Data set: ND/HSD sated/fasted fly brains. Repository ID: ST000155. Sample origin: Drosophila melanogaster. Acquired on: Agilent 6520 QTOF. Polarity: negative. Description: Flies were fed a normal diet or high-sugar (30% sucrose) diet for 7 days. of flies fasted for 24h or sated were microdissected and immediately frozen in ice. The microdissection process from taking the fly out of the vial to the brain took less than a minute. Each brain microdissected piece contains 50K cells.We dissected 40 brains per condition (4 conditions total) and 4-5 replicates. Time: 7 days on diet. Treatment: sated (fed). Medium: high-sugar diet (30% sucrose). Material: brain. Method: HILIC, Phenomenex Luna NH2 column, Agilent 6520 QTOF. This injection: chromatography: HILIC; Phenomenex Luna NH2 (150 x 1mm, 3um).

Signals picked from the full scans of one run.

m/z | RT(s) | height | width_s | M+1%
269.395 | 303 | 1.1e3 | 20 | -
794.011 | 303 | 9.2e2 | 10 | -
295.139 | 304 | 2.2e3 | 20 | -
379.083 | 304 | 1.9e3 | 9 | -
143.107 | 304 | 1.8e3 | 86 | -
193.053 | 304 | 1.4e3 | 32 | -
471.112 | 304 | 1.1e3 | 7 | -
177.039 | 305 | 9.0e2 | 19 | -
865.570 | 306 | 1.2e3 | 23 | -
895.465 | 307 | 8.8e2 | 9 | -
883.528 | 308 | 1.6e3 | 27 | 47
171.102 | 308 | 8.1e2 | 19 | -
882.519 | 310 | 1.5e3 | 36 | -
378.239 | 310 | 1.5e3 | 9 | -
365.245 | 310 | 1.4e3 | 5 | -
847.549 | 310 | 1.2e3 | 29 | 65
210.917 | 310 | 9.2e2 | 12 | -
917.483 | 310 | 9.0e2 | 34 | -
271.239 | 311 | 1.4e3 | 7 | -
375.219 | 313 | 2.5e3 | 25 | -
337.233 | 313 | 2.3e3 | 17 | 22
353.214 | 313 | 1.8e3 | 26 | -
280.387 | 313 | 9.4e2 | 16 | -
239.073 | 313 | 7.1e2 | 9 | -
897.487 | 314 | 1.3e3 | 30 | 65
271.232 | 315 | 1.5e3 | 16 | -
339.320 | 315 | 8.5e2 | 14 | -
896.477 | 315 | 8.1e2 | 27 | -
193.052 | 316 | 1.0e3 | 17 | -
258.242 | 316 | 8.2e2 | 11 | -
295.232 | 316 | 8.1e2 | 7 | -
199.171 | 318 | 7.6e2 | 34 | -
373.202 | 319 | 1.5e3 | 26 | -
235.180 | 319 | 1.1e3 | 16 | -
261.058 | 320 | 7.6e2 | 34 | -
285.102 | 321 | 1.9e3 | 12 | -
224.056 | 321 | 1.8e3 | 17 | -
247.042 | 321 | 1.1e3 | 7 | -
258.920 | 321 | 9.8e2 | 18 | -
941.526 | 321 | 8.0e2 | 32 | -
285.097 | 322 | 1.6e3 | 25 | -
845.523 | 322 | 1.5e3 | 26 | 51
895.475 | 322 | 1.3e3 | 32 | -
215.038 | 322 | 9.4e2 | 10 | -
848.544 | 322 | 7.1e2 | 19 | 61
691.977 | 323 | 9.5e2 | 24 | -
846.527 | 324 | 7.6e2 | 16 | -
275.171 | 326 | 1.2e3 | 5 | -
893.464 | 326 | 8.2e2 | 22 | 55
915.483 | 326 | 7.6e2 | 30 | 53
297.243 | 327 | 2.7e3 | 23 | 25
939.504 | 327 | 8.6e2 | 19 | -
1015.975 | 327 | 7.2e2 | 8 | -
958.964 | 327 | 7.1e2 | 19 | -
339.207 | 328 | 1.2e3 | 15 | -
239.073 | 328 | 7.9e2 | 24 | -
821.522 | 329 | 8.6e2 | 17 | -
129.092 | 329 | 7.9e2 | 22 | -
312.172 | 329 | 7.4e2 | 32 | -
335.218 | 330 | 8.3e2 | 16 | -
401.130 | 331 | 2.6e3 | 46 | -
251.201 | 331 | 1.5e3 | 24 | 29
295.178 | 331 | 1.4e3 | 26 | -
241.357 | 331 | 7.3e2 | 25 | -
295.224 | 332 | 9.0e2 | 6 | -
239.128 | 332 | 7.8e2 | 6 | -
247.046 | 333 | 1.4e3 | 8 | -
877.486 | 334 | 1.2e3 | 35 | -
270.252 | 335 | 8.8e2 | 11 | -
635.292 | 336 | 9.3e2 | 16 | 54
467.146 | 336 | 8.7e2 | 17 | -
289.218 | 336 | 7.8e2 | 23 | -
239.125 | 337 | 8.3e2 | 5 | -
267.223 | 339 | 2.2e3 | 6 | -
230.208 | 339 | 1.3e3 | 8 | -
439.273 | 339 | 1.1e3 | 27 | 32
310.207 | 340 | 1.0e3 | 32 | -
477.390 | 342 | 9.0e2 | 19 | -
1042.041 | 342 | 8.0e2 | 41 | -
360.266 | 343 | 9.1e2 | 10 | -
967.995 | 344 | 2.0e3 | 10 | -
779.470 | 344 | 1.8e3 | 27 | -
569.317 | 344 | 1.0e3 | 26 | -
239.077 | 344 | 1.0e3 | 6 | -
235.182 | 344 | 9.9e2 | 44 | -
781.482 | 344 | 8.3e2 | 13 | 50
217.030 | 344 | 7.9e2 | 13 | -
803.471 | 345 | 8.9e2 | 26 | -
212.074 | 345 | 7.2e2 | 26 | -
453.287 | 346 | 1.2e3 | 25 | -
210.919 | 347 | 1.3e3 | 20 | -
361.146 | 347 | 8.5e2 | 25 | -
230.211 | 348 | 1.3e3 | 25 | -
267.194 | 349 | 1.7e3 | 12 | -
780.476 | 349 | 8.0e2 | 26 | -
449.144 | 349 | 7.3e2 | 34 | -
326.187 | 350 | 1.1e3 | 39 | -
261.056 | 350 | 8.9e2 | 18 | -
407.262 | 350 | 8.5e2 | 22 | -
345.171 | 351 | 1.5e3 | 33 | -
